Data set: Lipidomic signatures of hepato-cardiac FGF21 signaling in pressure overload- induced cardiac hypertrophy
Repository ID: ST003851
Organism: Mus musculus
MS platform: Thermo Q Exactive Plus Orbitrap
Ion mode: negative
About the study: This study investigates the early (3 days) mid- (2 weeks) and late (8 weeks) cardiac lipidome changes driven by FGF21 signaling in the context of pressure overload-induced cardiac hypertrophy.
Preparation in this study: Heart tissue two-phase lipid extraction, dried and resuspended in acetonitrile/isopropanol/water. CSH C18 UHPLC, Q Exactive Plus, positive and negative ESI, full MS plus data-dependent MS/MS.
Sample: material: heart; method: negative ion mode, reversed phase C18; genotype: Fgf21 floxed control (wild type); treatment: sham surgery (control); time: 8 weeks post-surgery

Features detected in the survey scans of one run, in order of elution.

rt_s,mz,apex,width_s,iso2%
1137,531.0474,6.0e4,11,-
1137,445.0323,1.0e5,14,-
1137,431.0165,9.8e4,13,-
1137,321.0183,8.2e4,32,-
1137,425.0261,7.4e4,7,-
1137,224.9983,6.4e4,102,-
1137,523.0232,6.2e4,4,-
1138,381.0201,1.5e5,6,-
1138,176.8584,1.3e5,3,-
1138,229.1191,1.2e5,13,-
1138,192.9885,1.2e5,154,-
1138,413.0261,1.1e5,9,-
1138,527.0352,8.4e4,28,-
1138,334.9982,7.5e4,7,-
1138,459.0479,6.9e4,11,-
1138,587.0360,6.3e4,16,-
1138,255.0262,6.0e4,20,-
1138,315.0280,5.8e4,13,-
1139,317.0071,1.6e5,6,-
1139,285.0007,1.5e5,4,-
1139,186.9979,1.3e5,159,-
1139,363.0296,1.3e5,8,-
1139,252.9942,1.2e5,3,-
1139,220.9874,1.2e5,3,-
1139,331.0232,1.1e5,6,-
1139,162.9977,1.0e5,14,-
1139,273.0170,1.0e5,177,-
1139,226.9944,1.0e5,35,-
1139,395.0354,9.9e4,6,-
1139,169.0072,9.5e4,4,-
1139,337.0300,9.2e4,55,-
1139,154.9914,9.0e4,31,-
1139,495.0290,9.0e4,11,-
1139,219.0045,8.5e4,83,-
1139,257.0053,8.4e4,35,-
1139,367.0043,8.2e4,24,-
1139,300.1570,8.1e4,8,-
1139,281.0257,8.1e4,5,-
1139,207.0044,8.0e4,161,-
1139,165.0658,7.5e4,23,-
1139,222.9995,7.4e4,172,-
1139,245.0043,7.4e4,70,-
1139,230.9883,6.9e4,17,-
1139,227.1034,6.8e4,10,-
1139,541.0510,6.7e4,24,-
1139,457.0322,6.6e4,4,-
1139,313.0323,6.6e4,5,-
1139,203.0819,6.1e4,21,-
1139,228.1350,6.0e4,15,-
1139,173.0445,5.9e4,9,-
1139,507.0285,5.9e4,44,-
1139,210.1242,5.9e4,23,-
1139,475.0224,5.8e4,7,-
1139,184.0970,3.0e5,8,-
1139,267.0101,2.1e5,4,-
1139,258.1098,1.8e5,7,-
1139,190.0865,1.8e5,8,-
1139,349.0137,1.7e5,7,-
1139,299.0164,1.7e5,4,-
1139,235.0033,1.6e5,4,-
1139,188.9808,1.4e5,3,-
1139,272.1257,1.4e5,6,-
1139,176.9972,1.3e5,6,-
1139,241.0104,1.3e5,75,-
1139,286.1413,1.3e5,9,-
1139,201.0873,1.2e5,7,-
1139,170.9864,1.2e5,226,-
1139,221.0242,1.2e5,5,-
1139,212.1034,1.2e5,111,-
1139,169.0972,1.2e5,9,-
1139,194.9880,1.1e5,5,-
1139,249.0192,1.0e5,4,-
1139,202.9966,1.0e5,4,-
1139,255.1352,9.7e4,10,-
1139,212.9975,9.5e4,15,-
1139,197.0024,9.5e4,21,-
1139,271.0213,8.7e4,15,-
1139,399.0108,7.8e4,14,-
1139,180.9908,7.7e4,7,-
1139,427.0414,7.5e4,88,-
1139,230.1031,7.5e4,24,-
1139,247.0034,7.3e4,3,-
1139,153.0657,7.3e4,22,-
1139,166.0499,7.3e4,21,-
1139,239.0146,7.3e4,15,-
1139,223.0195,7.2e4,16,-
1139,171.0065,7.1e4,14,-
1139,267.0066,6.9e4,8,-
1139,207.0768,6.5e4,23,-
1139,170.0812,6.5e4,7,-
1139,174.9978,6.5e4,11,-
1139,163.0001,6.4e4,9,-
1139,243.1350,6.2e4,11,-
1139,206.9880,6.2e4,19,-
1139,237.1355,5.9e4,7,-
1139,411.0104,5.9e4,17,-
1139,555.0294,5.8e4,11,-
1139,245.1031,5.8e4,8,-
1140,170.8322,2.8e5,3,-
1140,167.8765,2.4e5,3,-
